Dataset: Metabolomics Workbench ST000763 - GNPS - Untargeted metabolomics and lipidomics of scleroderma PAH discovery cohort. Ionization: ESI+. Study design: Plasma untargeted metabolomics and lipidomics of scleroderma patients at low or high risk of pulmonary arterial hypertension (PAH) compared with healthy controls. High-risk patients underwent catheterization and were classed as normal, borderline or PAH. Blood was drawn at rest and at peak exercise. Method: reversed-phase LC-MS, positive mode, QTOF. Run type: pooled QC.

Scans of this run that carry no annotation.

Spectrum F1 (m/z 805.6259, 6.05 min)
Major, >40%: 805.6185 | Moderate, 10-40%: 184.0739 | Minor, <10%: 600.5115; 621.4799; 622.4857; 732.5458; 745.4778; 746.4694; 746.5015; 782.5660; 803.9998

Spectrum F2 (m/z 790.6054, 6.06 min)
Major, >40%: 732.5529 | Moderate, 10-40%: 184.0734; 649.5179 | Minor, <10%: 604.5411; 605.5430; 756.5610; 757.5607

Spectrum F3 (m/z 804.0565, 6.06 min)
Major, >40%: 184.0746; 782.5647; 783.5704 | Moderate, 10-40%: 185.0759; 603.5314; 745.4937; 782.5455; 782.5959; 784.5583; 784.5772 | Minor, <10%: 86.0968; 124.9984; 184.0976; 185.0850; 621.4782; 745.4628

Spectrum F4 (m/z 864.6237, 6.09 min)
Major, >40%: 806.5688 | Moderate, 10-40%: 184.0736; 864.6208

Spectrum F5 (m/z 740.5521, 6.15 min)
Major, >40%: 740.5577 | Moderate, 10-40%: 184.0734; 599.5013 | Minor, <10%: 339.2950; 500.3127; 557.5110; 681.4972

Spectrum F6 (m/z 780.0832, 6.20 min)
Major, >40%: 184.0734; 721.4758; 758.5665; 759.5693; 760.5763 | Moderate, 10-40%: 597.4835 | Minor, <10%: 146.9840; 185.0777; 465.2365; 575.4993

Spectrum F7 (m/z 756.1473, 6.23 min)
Major, >40%: 184.0736 | Minor, <10%: 124.9999; 185.0780

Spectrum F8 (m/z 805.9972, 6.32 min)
Major, >40%: 184.0737; 784.5879; 785.5941 | Moderate, 10-40%: 623.5019; 747.4901; 747.5745; 785.5640 | Minor, <10%: 124.9986; 146.9828; 185.0791; 503.3361; 601.5164; 622.4962; 650.5226; 746.4769; 747.4536; 759.5553; 784.5347; 785.5373; 786.5819; 786.6292; 806.0005

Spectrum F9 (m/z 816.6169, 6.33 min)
Major, >40%: 758.5651 | Moderate, 10-40%: 184.0733 | Minor, <10%: 576.5062; 631.5588; 675.5392; 717.5193; 809.5880

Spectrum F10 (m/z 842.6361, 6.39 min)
Major, >40%: 784.5828 | Moderate, 10-40%: 184.0737; 842.6252 | Minor, <10%: 657.5677

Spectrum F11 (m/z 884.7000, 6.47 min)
Major, >40%: 784.5832; 785.5870 | Moderate, 10-40%: 184.0733 | Minor, <10%: 742.5756; 797.5834; 824.5273; 840.5485

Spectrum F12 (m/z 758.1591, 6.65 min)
Major, >40%: 184.0736 | Minor, <10%: 125.0004; 185.0760
